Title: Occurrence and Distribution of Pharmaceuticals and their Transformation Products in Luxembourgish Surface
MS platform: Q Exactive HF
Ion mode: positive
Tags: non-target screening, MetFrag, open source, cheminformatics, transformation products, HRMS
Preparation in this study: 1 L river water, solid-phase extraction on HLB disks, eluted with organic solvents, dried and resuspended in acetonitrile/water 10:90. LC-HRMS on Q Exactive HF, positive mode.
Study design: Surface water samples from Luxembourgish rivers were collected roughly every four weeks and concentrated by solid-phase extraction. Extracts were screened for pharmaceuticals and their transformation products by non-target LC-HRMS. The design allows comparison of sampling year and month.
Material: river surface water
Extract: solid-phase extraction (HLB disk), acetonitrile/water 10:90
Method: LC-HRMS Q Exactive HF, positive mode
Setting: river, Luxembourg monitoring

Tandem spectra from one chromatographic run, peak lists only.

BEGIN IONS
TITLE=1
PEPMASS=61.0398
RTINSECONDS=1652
61.0109 712
61.0287 203
61.0399 999
61.0650 383
61.0844 313
END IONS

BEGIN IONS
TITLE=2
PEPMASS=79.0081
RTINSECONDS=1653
61.0108 348
62.0186 83
62.9901 36
63.9979 999
END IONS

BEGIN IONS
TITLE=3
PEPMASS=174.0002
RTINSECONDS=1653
116.9663 133
117.9662 44
130.9820 78
131.9534 67
131.9816 65
144.9975 28
145.9970 65
157.9969 37
159.0134 134
159.9849 104
160.0141 999
END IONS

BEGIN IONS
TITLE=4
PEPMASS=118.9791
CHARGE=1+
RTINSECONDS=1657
56.9425 45
72.9372 59
79.0545 30
90.9479 95
91.0544 999
102.9478 33
104.9635 153
108.9585 29
117.0700 28
END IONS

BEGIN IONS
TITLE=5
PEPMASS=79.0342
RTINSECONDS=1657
61.0108 350
62.0186 84
62.9901 36
63.9979 999
END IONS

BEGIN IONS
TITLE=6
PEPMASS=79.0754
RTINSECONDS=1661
61.0108 340
62.0186 84
62.9901 36
63.9979 999
END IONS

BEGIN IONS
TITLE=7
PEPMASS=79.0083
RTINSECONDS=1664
61.0108 346
62.0187 85
62.9901 36
63.9979 999
END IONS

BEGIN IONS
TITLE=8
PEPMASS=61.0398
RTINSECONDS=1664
61.0109 642
61.0287 190
61.0399 999
61.0650 362
61.0844 298
END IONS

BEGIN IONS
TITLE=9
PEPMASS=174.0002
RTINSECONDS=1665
116.9663 114
117.9662 44
130.9820 70
131.9534 54
131.9817 66
132.0808 20
144.9976 27
145.9971 62
157.9969 38
159.0134 122
159.9850 87
160.0141 999
END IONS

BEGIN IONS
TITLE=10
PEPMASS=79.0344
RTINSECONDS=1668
61.0108 346
62.0186 83
62.9901 35
63.9979 999
END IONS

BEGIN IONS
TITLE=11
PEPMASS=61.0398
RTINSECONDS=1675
61.0109 599
61.0287 208
61.0399 999
61.0650 353
61.0844 250
END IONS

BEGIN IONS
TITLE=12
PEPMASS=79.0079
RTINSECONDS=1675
61.0108 348
62.0187 84
62.9901 37
63.9979 999
END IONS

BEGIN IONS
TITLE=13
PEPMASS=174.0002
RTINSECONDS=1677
116.9663 130
117.9663 47
130.9820 79
131.9535 66
131.9817 71
132.0810 28
144.9977 30
145.9971 71
157.9970 43
159.0134 135
159.9850 114
160.0141 999
END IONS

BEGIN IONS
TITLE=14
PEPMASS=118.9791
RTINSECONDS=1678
56.9425 40
72.9372 53
79.0543 34
90.9479 97
91.0544 999
102.9478 30
104.9635 144
108.9585 27
117.0701 30
END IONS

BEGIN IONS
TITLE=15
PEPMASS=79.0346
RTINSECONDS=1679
61.0108 344
62.0187 85
62.9901 33
63.9979 999
END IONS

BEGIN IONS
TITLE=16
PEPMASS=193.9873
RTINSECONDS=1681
73.0643 322
76.0717 457
82.9287 344
93.0470 279
122.1390 351
124.1121 430
135.0444 999
138.1278 439
149.0599 692
150.0824 374
162.0557 359
164.9848 436
165.9879 674
176.1073 532
END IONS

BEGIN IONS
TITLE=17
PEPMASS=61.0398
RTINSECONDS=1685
61.0109 560
61.0287 223
61.0399 999
61.0650 357
61.0844 291
END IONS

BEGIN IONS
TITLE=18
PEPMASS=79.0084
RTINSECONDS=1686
61.0108 347
62.0186 82
62.9901 36
63.9979 999
END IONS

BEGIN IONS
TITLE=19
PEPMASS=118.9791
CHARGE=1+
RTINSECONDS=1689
56.9425 43
72.9372 43
79.0544 27
90.9478 81
91.0544 999
102.9477 21
103.0543 20
104.9635 136
108.9585 27
117.0701 27
END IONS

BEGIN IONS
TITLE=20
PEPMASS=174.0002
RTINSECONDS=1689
116.9663 128
117.9662 46
130.9820 75
131.9534 56
131.9817 70
132.0809 27
144.9976 30
145.9970 63
157.9970 41
159.0134 144
159.9849 98
160.0140 999
END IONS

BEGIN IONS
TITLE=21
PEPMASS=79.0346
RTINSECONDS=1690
61.0108 352
62.0186 83
62.9901 36
63.9979 999
END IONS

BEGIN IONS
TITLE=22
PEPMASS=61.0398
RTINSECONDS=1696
61.0109 531
61.0287 220
61.0399 999
61.0650 272
61.0844 236
END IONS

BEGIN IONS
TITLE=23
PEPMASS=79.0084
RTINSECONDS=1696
61.0108 340
62.0186 83
62.9901 36
63.9979 999
END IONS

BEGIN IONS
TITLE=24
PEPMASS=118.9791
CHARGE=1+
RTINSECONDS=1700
56.9425 37
72.9372 47
79.0543 24
90.9479 84
91.0544 999
102.9479 21
104.9635 114
108.9584 25
117.0700 31
END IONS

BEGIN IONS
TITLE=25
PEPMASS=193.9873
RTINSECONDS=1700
58.0654 784
81.0047 372
81.0698 402
105.9166 358
110.0602 392
135.0441 779
148.1203 437
149.0600 999
164.9848 500
165.9870 557
166.1229 642
181.9589 364
END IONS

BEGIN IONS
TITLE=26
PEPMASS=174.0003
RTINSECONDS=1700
116.9663 135
117.9663 45
130.9820 81
131.9534 64
131.9816 69
132.0809 24
144.9977 33
145.9971 67
157.9969 41
159.0134 124
159.9850 105
160.0141 999
END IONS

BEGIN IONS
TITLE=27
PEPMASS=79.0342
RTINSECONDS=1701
61.0108 343
62.0187 85
62.9901 35
63.9979 999
END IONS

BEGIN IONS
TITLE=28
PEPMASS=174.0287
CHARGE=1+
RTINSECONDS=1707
116.9663 150
117.9662 53
130.9820 87
131.9534 77
131.9817 73
132.0809 27
144.9976 27
145.9971 70
157.9968 42
159.0133 143
159.9849 122
160.0140 999
174.0288 37
END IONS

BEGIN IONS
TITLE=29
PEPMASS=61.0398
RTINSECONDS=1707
61.0109 514
61.0287 243
61.0399 999
61.0650 311
61.0844 255
END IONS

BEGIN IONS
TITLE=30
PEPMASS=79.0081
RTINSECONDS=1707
61.0108 343
62.0187 82
62.9901 36
63.9979 999
END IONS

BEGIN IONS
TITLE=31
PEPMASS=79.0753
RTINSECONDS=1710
61.0108 344
62.0186 82
62.9901 36
63.9979 999
END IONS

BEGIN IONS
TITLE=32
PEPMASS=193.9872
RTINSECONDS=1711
55.9140 365
58.0654 421
93.0291 351
98.0602 429
98.1114 399
120.8539 468
135.0442 999
138.1280 436
149.0600 596
152.1068 520
161.9721 461
165.9876 822
176.1075 475
186.8290 381
END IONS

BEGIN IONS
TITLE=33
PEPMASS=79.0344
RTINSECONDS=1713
61.0108 343
62.0186 83
62.9901 38
63.9979 999
END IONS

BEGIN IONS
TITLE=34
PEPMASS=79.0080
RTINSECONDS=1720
61.0108 352
62.0187 82
62.9901 35
63.9979 999
END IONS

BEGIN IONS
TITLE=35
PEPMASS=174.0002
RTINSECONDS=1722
116.9663 122
117.9662 51
130.9820 76
131.9534 61
131.9816 64
132.0809 28
144.9976 29
145.9970 65
157.9970 39
159.0134 127
159.9849 91
160.0140 999
END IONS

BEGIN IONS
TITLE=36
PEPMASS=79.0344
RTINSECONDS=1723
61.0108 337
62.0187 85
62.9901 37
63.9979 999
END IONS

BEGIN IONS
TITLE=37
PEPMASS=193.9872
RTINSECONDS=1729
58.0654 725
81.0699 373
135.0442 999
149.0599 925
165.9872 628
166.1229 845
END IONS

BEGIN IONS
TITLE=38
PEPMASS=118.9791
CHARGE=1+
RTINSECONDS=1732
56.9425 36
72.9372 46
79.0544 26
90.9479 89
91.0544 999
102.9479 25
104.9635 116
108.9585 25
117.0700 29
END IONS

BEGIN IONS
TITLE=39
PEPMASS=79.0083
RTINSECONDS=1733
61.0108 344
62.0187 85
62.9901 38
63.9979 999
END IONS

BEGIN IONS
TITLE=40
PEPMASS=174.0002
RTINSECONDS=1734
116.9663 137
117.9662 52
130.9820 83
131.9534 71
131.9817 72
132.0809 27
144.9977 25
145.9970 64
157.9970 39
159.0134 131
159.9849 109
160.0141 999
END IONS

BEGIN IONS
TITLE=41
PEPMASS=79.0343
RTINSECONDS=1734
61.0108 343
62.0187 85
62.9901 37
63.9979 999
END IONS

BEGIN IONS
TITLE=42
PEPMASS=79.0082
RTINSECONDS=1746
61.0108 345
62.0187 85
62.9901 36
63.9979 999
END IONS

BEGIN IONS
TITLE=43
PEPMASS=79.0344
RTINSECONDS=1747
61.0108 347
62.0187 84
62.9901 37
63.9979 999
END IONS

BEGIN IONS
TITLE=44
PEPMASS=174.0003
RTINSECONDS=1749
116.9663 163
117.9662 55
130.9820 90
131.9534 81
131.9816 75
132.0809 32
144.9977 35
145.9971 76
157.9970 48
159.0134 146
159.9850 134
160.0139 999
END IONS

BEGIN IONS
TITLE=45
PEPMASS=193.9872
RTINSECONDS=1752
80.0948 384
125.9614 537
135.0440 999
138.1279 486
147.9699 517
149.0601 808
166.1222 678
END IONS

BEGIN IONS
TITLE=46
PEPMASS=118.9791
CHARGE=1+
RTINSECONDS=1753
56.9425 31
72.9372 40
79.0543 26
90.9478 81
91.0544 999
102.9479 22
104.9635 112
117.0701 24
END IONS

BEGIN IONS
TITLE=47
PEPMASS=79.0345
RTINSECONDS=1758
61.0108 348
62.0186 86
62.9901 36
63.9979 999
END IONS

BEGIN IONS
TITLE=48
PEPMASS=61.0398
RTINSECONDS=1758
61.0109 399
61.0287 237
61.0399 999
61.0650 234
61.0843 202
END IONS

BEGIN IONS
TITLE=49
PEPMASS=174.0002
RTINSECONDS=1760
116.9663 138
117.9662 57
130.9820 85
131.9535 71
131.9817 70
132.0809 30
144.9976 30
145.9971 69
157.9980 41
159.0134 143
159.9850 124
160.0140 999
END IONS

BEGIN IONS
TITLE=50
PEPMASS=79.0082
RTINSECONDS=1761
61.0108 342
62.0186 83
62.9901 36
63.9979 999
END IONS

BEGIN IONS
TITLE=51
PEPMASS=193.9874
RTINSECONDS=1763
65.9654 297
124.1121 304
135.0445 999
149.0602 651
152.1076 333
164.9845 380
165.9877 454
166.1231 563
176.0709 402
183.8580 337
END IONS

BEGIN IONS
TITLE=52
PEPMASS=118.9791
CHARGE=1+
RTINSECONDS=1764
56.9425 46
72.9372 46
79.0542 26
90.9479 96
91.0544 999
102.9479 27
104.9635 126
108.9584 30
117.0702 20
END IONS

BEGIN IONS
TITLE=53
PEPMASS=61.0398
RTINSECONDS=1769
61.0109 424
61.0286 250
61.0399 999
61.0650 259
61.0843 209
END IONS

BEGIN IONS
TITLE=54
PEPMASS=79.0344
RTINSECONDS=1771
61.0108 344
62.0187 86
62.9901 37
63.9979 999
END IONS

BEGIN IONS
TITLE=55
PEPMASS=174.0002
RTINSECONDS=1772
116.9663 152
117.9662 51
130.9820 89
131.9534 84
131.9817 73
132.0809 30
144.9976 28
145.9970 73
157.9968 35
159.0134 150
159.9849 126
160.0139 999
END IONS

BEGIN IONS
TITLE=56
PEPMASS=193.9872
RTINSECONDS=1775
58.0654 500
87.8772 415
93.9017 352
95.0529 454
116.0686 385
135.0442 867
138.1281 519
149.0598 774
154.1306 466
161.9718 530
165.9878 999
166.1232 766
176.1075 541
END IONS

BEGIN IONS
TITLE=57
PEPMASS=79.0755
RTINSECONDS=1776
61.0108 349
62.0187 85
62.9901 37
63.9979 999
END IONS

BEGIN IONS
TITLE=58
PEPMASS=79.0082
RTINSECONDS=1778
61.0108 349
62.0187 86
62.9901 34
63.9979 999
END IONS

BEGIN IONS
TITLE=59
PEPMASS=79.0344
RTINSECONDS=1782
61.0108 340
62.0186 84
62.9901 38
63.9979 999
END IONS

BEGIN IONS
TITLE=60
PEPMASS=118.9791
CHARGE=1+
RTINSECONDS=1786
56.9425 48
72.9372 47
79.0543 27
90.9479 97
91.0544 999
102.9478 26
104.9636 130
108.9585 26
117.0701 24
END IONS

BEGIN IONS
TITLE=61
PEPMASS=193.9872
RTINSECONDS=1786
58.0655 482
135.0445 999
147.9696 302
149.0601 445
152.1078 294
165.9876 345
166.1229 424
176.0712 481
176.1079 321
191.0277 302
END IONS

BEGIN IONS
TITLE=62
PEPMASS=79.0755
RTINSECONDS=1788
61.0109 348
62.0187 84
62.9901 37
63.9979 999
END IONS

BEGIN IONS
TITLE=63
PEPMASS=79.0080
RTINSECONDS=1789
61.0108 350
62.0187 85
62.9901 36
63.9979 999
END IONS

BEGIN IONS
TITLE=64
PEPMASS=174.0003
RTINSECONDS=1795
116.9663 166
117.9662 53
130.9820 85
131.9535 94
131.9816 72
132.0809 33
144.9976 33
145.9971 75
157.9970 44
159.0134 149
159.9849 132
160.0139 999
END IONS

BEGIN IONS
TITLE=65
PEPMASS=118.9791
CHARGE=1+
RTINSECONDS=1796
56.9425 42
72.9372 55
79.0543 27
90.9479 99
91.0543 999
102.9478 32
104.9635 145
108.9584 28
117.0700 26
END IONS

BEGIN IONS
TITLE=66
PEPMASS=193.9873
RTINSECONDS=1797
57.9265 281
58.0654 480
90.9481 380
124.1116 295
135.0444 999
149.0601 537
165.9868 416
166.1230 409
END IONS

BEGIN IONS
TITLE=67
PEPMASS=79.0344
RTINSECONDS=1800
61.0108 350
62.0186 87
62.9901 35
63.9979 999
END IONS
